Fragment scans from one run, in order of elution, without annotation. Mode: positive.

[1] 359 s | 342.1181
mz,intensity
212.1047,7
242.1209,6
268.0968,100
269.1010,13
314.0862,33
316.0896,8
328.1005,25
333.1097,10
334.0966,16
342.1168,21

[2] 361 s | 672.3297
mz,intensity
268.0977,100
269.1006,24
270.1026,3
286.1072,5
314.1394,85
315.1414,19
316.1433,3

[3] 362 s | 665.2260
mz,intensity
336.1184,4
350.8103,2
352.0942,100
353.0984,27
354.0930,17
354.9627,2
355.1004,2

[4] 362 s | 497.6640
mz,intensity
268.0976,31
269.1027,9
286.1078,8
327.0827,17
328.0775,7
329.0806,7
340.1011,10
341.0979,100
342.1002,27
386.0674,8

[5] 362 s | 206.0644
mz,intensity
128.0579,23
146.0753,22
156.1017,21
163.9366,24
165.0967,23
184.1125,100
184.1377,24
185.1129,22
187.0749,33
193.0683,23

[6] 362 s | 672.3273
mz,intensity
268.0968,100
269.0999,19
270.1026,3
286.1086,9
314.1390,95
315.1418,14
316.1453,2
342.1156,2

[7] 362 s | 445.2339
mz,intensity
268.0982,100
269.0983,48
286.1044,31
298.0716,30
316.0887,25
334.0999,44
335.0977,18
336.1180,47
398.0944,21
406.0783,25

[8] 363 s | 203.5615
mz,intensity
97.9356,20
103.0042,22
107.9960,29
115.9801,27
129.1467,19
152.0576,25
182.0895,25
183.9801,19
184.1152,100
185.1170,19

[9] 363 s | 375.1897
mz,intensity
126.9557,12
212.1073,16
268.0979,100
269.1030,27
286.1063,13
301.2630,11
305.0807,13
316.0815,13
336.1198,95
337.1211,28

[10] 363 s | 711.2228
mz,intensity
336.1205,19
337.1232,13
338.1264,7
398.0906,84
399.0921,25
400.0931,4
416.1030,100
417.1071,25
418.1021,3
711.2210,6

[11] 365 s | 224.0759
mz,intensity
97.9893,53
107.0726,24
116.9679,23
124.0829,26
129.0700,19
130.9990,20
156.0795,22
184.1114,59
188.9612,25
212.1064,100

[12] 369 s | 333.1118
mz,intensity
184.1095,40
189.0129,43
190.9226,49
199.1085,57
217.1602,43
256.0549,47
268.1016,100
295.0912,43
298.0750,43
331.1304,40

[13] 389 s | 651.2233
mz,intensity
164.9332,7
180.0804,7
211.1040,8
231.9418,8
336.1172,26
337.1043,100
338.1093,23
348.9287,7
440.9473,11
549.0894,9

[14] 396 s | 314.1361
mz,intensity
97.0659,11
166.8430,14
212.1116,15
233.0236,13
244.0353,12
268.0953,100
268.2638,13
269.0980,28
271.2360,13
312.2710,13

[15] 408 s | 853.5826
mz,intensity
117.0874,17
292.1076,17
306.9968,15
439.0170,18
530.2402,18
693.9933,15
725.3355,14
781.0762,15
820.2043,20
853.5869,100

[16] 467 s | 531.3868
mz,intensity
135.1101,11
143.0162,14
199.1029,11
249.9715,10
371.1577,16
374.1816,11
385.2033,14
446.0085,13
498.3242,12
531.3865,100

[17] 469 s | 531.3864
mz,intensity
140.9601,12
144.0927,12
174.1494,14
215.0561,14
269.1321,15
327.3143,14
332.9958,12
333.0684,13
361.7132,16
531.3862,100

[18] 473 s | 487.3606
mz,intensity
201.0912,8
227.0278,8
230.9321,12
249.0298,8
383.9582,8
427.2125,12
433.1561,9
435.0489,12
443.3683,8
487.3572,100

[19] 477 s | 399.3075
mz,intensity
93.0716,15
152.0038,13
157.1018,14
175.0085,15
184.0692,13
196.0046,13
225.0075,16
370.0751,17
379.3136,13
399.3080,100

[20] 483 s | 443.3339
mz,intensity
164.9305,13
179.0654,10
229.0383,9
295.2924,12
312.1622,13
355.2206,12
357.1941,10
371.2299,9
385.0408,10
443.3324,100

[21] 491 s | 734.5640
mz,intensity
97.1012,8
137.0578,10
184.0726,100
323.1556,9
354.0491,10
481.8164,9
540.8013,9
548.4277,8
730.4886,9
734.5721,12

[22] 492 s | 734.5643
mz,intensity
144.0685,14
184.0713,100
185.0724,20
236.9758,14
343.1448,16
393.3029,16
400.4469,14
463.4244,15
591.5739,14
734.5635,18

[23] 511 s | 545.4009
mz,intensity
98.9868,14
135.0013,13
289.1014,11
293.0218,9
304.1054,11
369.3060,10
380.8358,11
417.2719,11
531.5861,9
545.4050,100

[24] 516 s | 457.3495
mz,intensity
162.0204,10
195.0646,10
210.9219,14
223.0314,10
242.8475,11
262.9746,13
269.1253,10
361.3198,11
455.3553,10
457.3487,100

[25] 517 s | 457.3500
mz,intensity
107.0848,7
156.0520,9
162.0738,8
184.8872,8
206.0486,10
222.9931,7
272.0654,8
341.2335,8
415.2649,8
457.3495,100

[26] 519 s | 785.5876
mz,intensity
86.0958,10
163.8552,10
184.0723,100
185.0781,28
203.1228,12
211.0768,10
425.2528,10
469.0052,12
782.5435,11
782.5825,11

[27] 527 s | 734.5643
mz,intensity
104.1145,8
116.0676,8
125.0030,7
162.0506,7
184.0729,100
185.0767,15
308.2825,8
369.2412,8
388.2886,8
459.3337,7

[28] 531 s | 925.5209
mz,intensity
229.0418,13
274.9717,13
305.9949,12
335.2542,15
337.2716,100
338.2814,17
678.2584,15
921.6022,13
922.0150,44
923.0098,16

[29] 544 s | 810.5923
mz,intensity
124.9991,8
146.9790,8
176.0672,14
184.0729,100
186.0785,10
233.1698,12
451.2551,8
460.3412,10
603.5389,8
808.7170,10

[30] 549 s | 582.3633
mz,intensity
86.0962,13
109.1038,15
115.0761,13
146.9123,13
171.0311,15
200.1165,13
203.1233,22
464.1824,14
533.3198,12
582.3660,100

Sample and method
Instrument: maXis
This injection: method: C18 reverse phase, ESI positive, maXis impact HD; run type: pooled QC
Study: GF vs. SPF Mouse Duodenum
Tags: duodenum, bile acid, mice
